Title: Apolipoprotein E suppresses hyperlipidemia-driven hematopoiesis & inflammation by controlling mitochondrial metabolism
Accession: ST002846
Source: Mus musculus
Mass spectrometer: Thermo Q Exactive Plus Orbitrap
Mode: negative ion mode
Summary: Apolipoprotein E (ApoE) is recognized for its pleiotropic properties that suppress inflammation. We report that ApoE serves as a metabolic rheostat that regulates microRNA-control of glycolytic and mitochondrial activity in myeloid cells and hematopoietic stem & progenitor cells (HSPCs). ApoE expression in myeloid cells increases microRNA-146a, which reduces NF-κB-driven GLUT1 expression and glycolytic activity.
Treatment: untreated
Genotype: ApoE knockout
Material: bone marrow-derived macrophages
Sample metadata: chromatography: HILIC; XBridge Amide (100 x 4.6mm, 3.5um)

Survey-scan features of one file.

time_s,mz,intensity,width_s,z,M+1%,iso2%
385,259.041,9.4e4,39,-,-,-
385,186.035,9.1e4,21,-,-,-
385,243.046,8.6e4,33,-,-,-
385,206.040,7.6e4,14,-,-,-
385,140.972,6.9e4,110,-,-,-
385,303.021,6.5e4,21,-,-,-
385,315.068,5.0e4,29,-,-,-
385,114.921,4.9e4,34,-,-,-
385,142.975,4.8e4,29,-,-,-
385,396.984,3.3e4,19,-,-,-
387,215.015,4.7e5,110,-,-,-
387,243.028,2.8e5,95,-,-,-
387,240.028,2.5e5,19,-,-,-
387,238.994,1.8e5,103,-,-,-
387,141.013,1.5e5,17,-,-,-
387,141.023,1.5e5,105,-,-,-
387,204.051,1.3e5,15,-,-,-
387,281.001,1.1e5,45,-,-,-
387,273.057,9.8e4,36,-,-,-
387,200.129,6.6e4,21,-,-,-
387,293.161,6.2e4,12,-,-,-
387,225.065,6.0e4,15,-,-,-
387,302.065,5.9e4,33,-,-,-
387,156.986,5.5e4,36,-,-,-
387,141.078,4.4e4,29,-,-,-
387,241.218,4.3e4,7,-,-,-
387,137.987,4.0e4,7,-,-,-
389,175.098,7.4e5,43,-,-,-
389,161.046,6.0e5,12,-,-,-
389,175.061,5.3e5,41,-,-,-
389,101.024,2.3e5,58,-,-,-
389,177.041,1.4e5,19,-,-,-
389,299.007,1.2e5,53,-,-,-
389,124.999,1.2e5,60,-,-,-
389,235.974,1.1e5,96,-,-,-
389,97.066,1.1e5,38,-,-,-
389,283.029,9.6e4,48,-,-,-
389,323.117,9.1e4,50,-,-,-
389,150.056,6.9e4,38,-,-,-
389,331.079,6.5e4,7,-,-,-
389,249.134,5.9e4,34,-,-,-
389,125.036,5.7e4,46,-,-,-
389,188.057,5.3e4,31,-,-,-
389,359.094,5.1e4,9,-,-,-
389,328.959,5.1e4,31,-,-,-
389,167.038,4.7e4,26,-,-,-
389,234.107,4.5e4,12,-,-,-
389,255.089,4.2e4,26,-,-,-
389,119.070,3.6e4,14,-,-,-
390,201.026,1.1e6,82,1,11,-
390,279.039,1.0e6,10,1,10,32
390,168.067,9.3e5,19,1,9,-
390,119.017,8.7e5,121,-,-,-
390,135.971,3.1e5,115,-,-,-
390,204.043,2.2e5,15,-,-,-
390,112.986,2.0e5,64,-,-,-
390,136.991,1.8e5,122,-,-,-
390,141.012,1.5e5,48,-,-,-
390,243.062,1.5e5,19,-,-,-
390,128.010,1.4e5,121,-,-,-
390,306.058,9.5e4,9,-,-,-
390,314.980,9.4e4,62,-,-,-
390,232.925,9.1e4,31,-,-,-
390,242.025,7.8e4,17,-,-,-
390,60.020,7.6e4,12,-,-,-
390,158.995,7.5e4,126,-,-,-
390,180.042,7.0e4,77,-,-,-
390,141.064,6.1e4,14,-,-,-
390,326.111,4.7e4,19,-,-,-
390,146.025,3.3e4,33,-,-,-
392,208.935,9.7e5,26,-,-,-
392,94.981,8.3e5,27,-,-,-
392,173.004,7.1e5,38,-,-,-
392,135.031,4.4e5,15,-,-,-
392,210.932,3.6e5,45,-,-,-
392,122.976,3.1e5,46,-,-,-
392,170.997,2.6e5,14,-,-,-
392,175.001,2.5e5,39,-,-,-
392,126.905,2.5e5,41,-,-,-
392,218.007,1.4e5,63,-,-,-
392,99.009,1.3e5,36,-,-,-
392,137.025,9.3e4,41,-,-,-
392,209.934,8.4e4,17,-,-,-
392,111.045,8.4e4,34,-,-,-
392,163.061,8.2e4,53,-,-,-
392,119.031,8.0e4,65,-,-,-
392,92.975,7.6e4,38,-,-,-
392,119.032,7.0e4,31,-,-,-
392,120.017,6.4e4,121,-,-,-
392,281.116,5.2e4,17,-,-,-
392,96.977,5.1e4,17,-,-,-
392,299.150,4.7e4,19,-,-,-
392,324.086,4.6e4,12,-,-,-
392,303.084,4.5e4,13,-,-,-
392,268.094,4.2e4,15,-,-,-
392,128.072,4.1e4,29,-,-,-
392,110.025,3.4e4,38,-,-,-
394,83.025,4.3e5,67,-,-,-
394,253.075,2.9e5,19,-,-,-
394,135.895,2.9e5,7,-,-,-
394,169.834,2.5e5,10,-,-,-
394,194.906,1.9e5,10,-,-,-
394,165.019,1.7e5,20,-,-,-
394,236.953,1.6e5,24,-,-,-
394,171.832,1.3e5,12,-,-,-
394,168.836,1.2e5,12,-,-,-
394,132.955,1.2e5,41,-,-,-
394,198.089,9.4e4,19,-,-,-
394,115.004,5.2e4,7,-,-,-
394,158.871,4.8e4,14,-,-,-
394,325.097,4.7e4,17,-,-,-
394,154.995,3.8e4,15,-,-,-
394,269.140,3.5e4,8,-,-,-
395,96.970,1.8e5,22,-,-,-
395,167.072,1.1e5,24,-,-,-
395,271.155,1.0e5,63,-,-,-
395,98.967,7.3e4,8,-,-,-
395,87.012,4.3e4,10,-,-,-
395,269.212,3.3e4,27,-,-,-
397,178.051,6.5e5,14,1,10,-
397,170.833,1.9e5,17,-,-,-
397,373.151,1.0e5,12,-,-,-
397,329.161,7.9e4,22,-,-,-
397,209.022,4.9e4,10,-,-,-
397,109.041,4.8e4,31,-,-,-
397,527.168,4.7e4,15,-,-,-
399,257.176,3.0e5,15,1,14,-
399,203.023,1.6e5,70,-,-,-
399,172.830,8.4e4,17,-,-,-
399,193.033,8.4e4,9,-,-,-
399,193.854,8.2e4,12,-,-,-
399,373.081,8.0e4,19,-,-,-
399,267.064,4.2e4,15,-,-,-
399,176.844,4.0e4,12,-,-,-
399,170.082,3.9e4,17,-,-,-
400,166.018,9.6e5,12,-,-,-
400,285.135,5.0e5,14,1,15,-
400,159.939,4.3e5,17,-,-,-
400,189.862,3.1e5,14,-,-,-
400,191.858,2.3e5,10,-,-,-
400,105.019,9.0e4,14,-,-,-
400,301.130,8.1e4,34,-,-,-
400,287.035,7.6e4,14,-,-,-
400,168.014,4.6e4,7,-,-,-
400,192.857,4.6e4,9,-,-,-
400,375.167,4.5e4,9,-,-,-
400,151.040,3.7e4,22,-,-,-
402,271.119,2.5e5,14,-,-,-
402,161.936,1.8e5,15,-,-,-
402,163.024,1.7e5,17,-,-,-
402,204.943,1.1e5,21,-,-,-
402,190.860,5.7e4,9,-,-,-
402,137.987,5.3e4,15,-,-,-
402,142.925,5.2e4,15,-,-,-
402,115.021,4.2e4,12,-,-,-
402,223.046,3.9e4,12,-,-,-
402,241.218,3.8e4,10,-,-,-
402,224.009,3.8e4,24,-,-,-
402,299.114,3.4e4,10,-,-,-
402,144.046,3.3e4,9,-,-,-
404,219.028,5.6e5,9,-,-,-
404,218.031,5.5e5,10,-,-,-
404,103.040,5.4e5,12,-,-,-
404,165.038,4.7e5,12,-,-,-
404,233.045,3.0e5,10,-,-,-
404,137.991,2.6e5,14,-,-,-
404,217.035,2.4e5,10,-,-,-
404,263.035,2.4e5,10,-,-,-
404,159.845,2.2e5,12,-,-,-
404,131.014,2.1e5,10,-,-,-
404,164.042,1.9e5,10,-,-,-
404,169.831,1.9e5,9,-,-,-
404,161.842,1.8e5,12,-,-,-
404,232.049,1.6e5,10,-,-,-
404,170.829,1.6e5,10,-,-,-
404,156.998,1.4e5,10,-,-,-
404,130.017,1.3e5,10,-,-,-
404,141.023,1.1e5,10,-,-,-
404,199.009,1.1e5,14,-,-,-
404,225.005,1.0e5,10,-,-,-
404,174.024,1.0e5,9,-,-,-
404,175.021,1.0e5,9,-,-,-
404,284.005,9.5e4,15,-,-,-
404,191.035,9.2e4,14,-,-,-
404,173.024,8.8e4,7,-,-,-
404,190.038,8.7e4,20,-,-,-
404,120.977,6.5e4,15,-,-,-
404,107.021,5.5e4,7,-,-,-
404,141.025,5.0e4,17,-,-,-
404,231.052,4.7e4,9,-,-,-
404,258.976,4.5e4,9,-,-,-
404,147.028,3.9e4,7,-,-,-
404,138.020,3.8e4,19,-,-,-
404,284.041,3.5e4,7,-,-,-
406,262.038,3.2e5,10,-,-,-
406,103.024,1.7e5,12,-,-,-
406,261.042,1.4e5,10,-,-,-
406,203.035,1.3e5,10,-,-,-
406,321.014,7.8e4,17,-,-,-
406,239.060,6.2e4,37,-,-,-
406,231.066,5.8e4,7,-,-,-
406,186.114,5.8e4,31,-,-,-
406,203.946,5.4e4,21,-,-,-
406,375.076,3.5e4,19,-,-,-
407,190.055,7.6e5,7,-,-,-
407,160.842,6.8e5,19,-,-,-
407,162.840,5.8e5,19,-,-,-
407,120.035,4.5e5,21,-,-,-
407,132.900,3.6e5,7,-,-,-
407,217.011,3.0e5,44,-,-,-
407,243.160,2.8e5,14,-,-,-
407,292.023,2.6e5,22,-,-,-
407,129.019,2.5e5,22,-,-,-
407,137.036,2.1e5,15,-,-,-
407,526.166,1.9e5,19,-,-,-
407,177.860,1.7e5,10,-,-,-
407,285.038,1.5e5,15,-,-,-
407,159.030,1.5e5,41,-,-,-
407,287.150,1.4e5,8,-,-,-
407,301.166,1.3e5,20,-,-,-
407,155.911,1.3e5,10,-,-,-
407,294.020,9.7e4,26,-,-,-
407,202.039,9.6e4,10,-,-,-
407,188.093,9.5e4,24,-,-,-
407,176.039,9.2e4,8,-,-,-
407,251.069,9.0e4,32,-,-,-
407,217.050,8.7e4,8,-,-,-
407,225.090,8.3e4,29,-,-,-
407,221.082,7.9e4,20,-,-,-
407,237.054,7.6e4,10,-,-,-
407,199.805,7.0e4,10,-,-,-
407,223.074,6.0e4,53,-,-,-
407,158.847,5.2e4,12,-,-,-
407,172.062,4.7e4,27,-,-,-
407,243.008,4.5e4,12,-,-,-
407,138.056,4.0e4,24,-,-,-
407,343.177,3.7e4,10,-,-,-
409,135.895,8.5e5,7,-,-,-
409,139.998,7.0e5,9,1,6,30
409,137.892,2.6e5,7,-,-,-
409,357.156,2.3e5,9,-,-,-
409,315.182,2.1e5,9,-,-,-
409,197.808,1.9e5,9,-,-,-
409,180.860,1.7e5,15,-,-,-
409,226.000,1.7e5,9,-,-,-
409,357.062,1.6e5,7,-,-,-
409,153.869,1.5e5,9,-,-,-
409,195.811,1.4e5,7,-,-,-
409,178.859,1.4e5,12,-,-,-
409,174.861,1.2e5,14,-,-,-
409,219.008,1.2e5,22,-,-,-
409,176.981,9.6e4,17,-,-,-
409,176.859,9.3e4,7,-,-,-
409,182.862,9.2e4,7,-,-,-
409,166.861,8.7e4,7,-,-,-
409,179.861,8.1e4,9,-,-,-
409,199.001,8.0e4,21,-,-,-
409,181.051,7.7e4,10,-,-,-
409,152.884,7.5e4,9,-,-,-
409,139.001,7.3e4,7,-,-,-
409,155.866,7.1e4,9,-,-,-
409,150.887,6.8e4,9,-,-,-
409,168.858,6.7e4,10,-,-,-
409,194.956,6.6e4,17,-,-,-
409,216.015,6.5e4,15,-,-,-
409,182.857,6.2e4,12,-,-,-
409,423.124,6.1e4,17,-,-,-
409,182.835,5.8e4,7,-,-,-
409,184.832,5.6e4,9,-,-,-
409,131.957,3.6e4,40,-,-,-
411,128.892,1.0e6,23,1,12,-
411,118.970,2.6e5,74,-,-,-
411,192.959,2.1e5,17,-,-,-
411,218.971,1.9e5,10,-,-,-
411,163.988,1.8e5,17,-,-,-
411,134.944,1.5e5,45,-,-,-
411,278.938,1.4e5,47,1,31,-
411,220.968,7.1e4,9,-,-,-
411,285.972,5.7e4,28,-,-,-
411,198.968,5.6e4,7,-,-,-
411,238.913,5.0e4,17,-,-,-
411,244.968,4.7e4,10,-,-,-
412,173.968,8.3e5,14,-,-,-
412,199.964,4.9e5,12,-,-,-
412,164.984,4.2e5,19,-,-,-
412,175.965,3.7e5,12,1,13,16
412,208.991,1.5e5,21,-,-,-
412,207.995,9.2e4,23,-,-,-
412,217.975,8.9e4,10,-,-,-
412,170.911,8.3e4,32,-,-,-
412,133.052,7.8e4,26,-,-,-
412,277.942,7.3e4,44,-,-,-
412,178.958,3.9e4,10,-,-,-
412,165.984,3.3e4,10,-,-,-
414,94.991,1.0e6,9,-,-,-
414,116.973,9.9e5,64,-,-,-
414,132.947,4.8e5,28,-,-,-
414,286.968,8.3e4,26,-,-,-
414,242.961,7.6e4,56,-,-,-
414,252.998,7.5e4,24,-,-,-
414,266.998,5.4e4,14,-,-,-
414,275.036,3.8e4,19,-,-,-
416,173.004,3.4e5,28,-,-,-
416,168.914,1.3e5,33,-,-,-
416,193.014,1.2e5,16,-,-,-
416,252.002,6.1e4,22,-,-,-
416,262.060,4.6e4,12,-,-,-
418,114.031,3.4e4,16,-,-,-
419,195.011,4.5e4,12,-,-,-
421,257.140,5.0e5,33,1,15,-
421,349.036,4.1e4,21,-,-,-
425,185.022,4.4e4,16,-,-,-
426,96.987,9.9e5,14,-,-,-
428,139.985,2.2e5,19,-,-,-
428,99.926,6.7e4,37,-,-,-
430,181.072,4.2e4,16,-,-,-
430,147.047,4.0e4,14,-,-,-
430,225.024,3.7e4,18,-,-,-
432,243.160,1.6e5,13,1,15,-
432,157.028,1.1e5,18,-,-,-
432,159.025,4.0e4,18,-,-,-
434,115.040,4.7e5,30,1,6,-
437,241.965,4.3e4,57,-,-,-
439,151.026,2.8e5,16,-,-,-
439,203.083,7.9e4,16,-,-,-
441,357.062,6.4e4,7,-,-,-
442,423.124,1.4e5,10,-,-,-
442,239.059,1.1e5,17,-,-,-
442,459.100,6.3e4,7,-,-,-
444,164.072,7.5e5,15,1,9,-
444,678.335,4.1e4,24,-,-,-
444,241.057,4.0e4,10,-,-,-
446,243.124,2.2e5,12,1,13,-
446,202.046,6.2e4,15,-,-,-
446,409.321,4.7e4,35,-,-,-
448,200.049,2.0e5,15,-,-,-
448,209.934,3.2e4,21,-,-,-
449,130.087,5.1e5,14,-,-,-
449,174.046,2.8e5,9,-,-,-
449,176.043,2.0e5,7,-,-,-
449,152.002,1.3e5,22,-,-,-
449,693.341,1.1e5,28,1,28,-
451,197.973,5.0e5,38,-,-,-
451,498.991,2.4e5,24,-,-,-
451,498.325,2.0e5,35,-,-,-
451,410.985,8.5e4,35,-,-,-
451,445.322,8.0e4,26,-,-,-
451,697.334,8.0e4,22,-,-,-
451,516.991,6.7e4,24,-,-,-
451,110.917,5.8e4,40,-,-,-
451,496.328,5.5e4,28,-,-,-
451,434.491,5.3e4,33,-,-,-
451,660.664,5.2e4,24,-,-,-
451,501.653,5.1e4,24,-,-,-
451,466.984,4.6e4,24,-,-,-
451,502.319,3.9e4,12,-,-,-
451,766.009,3.9e4,21,-,-,-
453,517.990,1.3e5,24,1,26,28
453,299.986,8.4e4,38,-,-,-
453,838.680,8.4e4,21,-,-,-
453,836.017,8.1e4,26,2,56,-
453,482.654,5.9e4,14,-,-,-
453,410.652,5.5e4,17,-,-,-
453,660.000,5.4e4,31,-,-,-
453,692.009,4.6e4,22,-,-,-
453,380.489,4.4e4,26,-,-,-
453,352.989,4.4e4,22,-,-,-
453,729.340,4.0e4,12,-,-,-
453,606.994,3.3e4,19,-,-,-
454,193.979,8.0e5,38,-,-,-
454,458.107,5.5e5,9,1,23,-
454,329.483,4.0e5,36,-,-,-
454,354.986,2.5e5,33,-,-,-
454,409.987,1.9e5,29,-,-,-
454,500.322,1.4e5,35,-,-,-
454,496.994,1.4e5,21,-,-,-
454,246.982,1.3e5,35,-,-,-
454,382.486,1.2e5,31,-,-,-
454,127.944,9.5e4,26,-,-,-
454,436.488,9.4e4,29,-,-,-
454,446.653,8.1e4,26,-,-,-
454,226.000,7.9e4,9,-,-,-
454,332.479,7.6e4,37,-,-,-
454,428.986,6.9e4,35,-,-,-
454,605.664,5.7e4,24,-,-,-
454,464.321,5.4e4,12,-,-,-
454,641.002,5.1e4,22,-,-,-
454,146.967,4.8e4,37,-,-,-
454,730.673,4.6e4,19,-,-,-
454,408.655,4.4e4,28,-,-,-
454,513.995,4.1e4,35,-,-,-
454,623.998,3.6e4,28,-,-,-
456,89.970,7.6e5,40,-,-,-
456,301.983,2.1e5,38,-,-,-
456,106.923,1.9e5,40,-,-,-
456,695.338,1.7e5,24,-,-,-
456,331.480,1.7e5,35,-,-,-
456,327.486,1.6e5,31,-,-,-
456,694.672,1.5e5,31,1,27,61
456,694.006,1.3e5,28,-,-,-
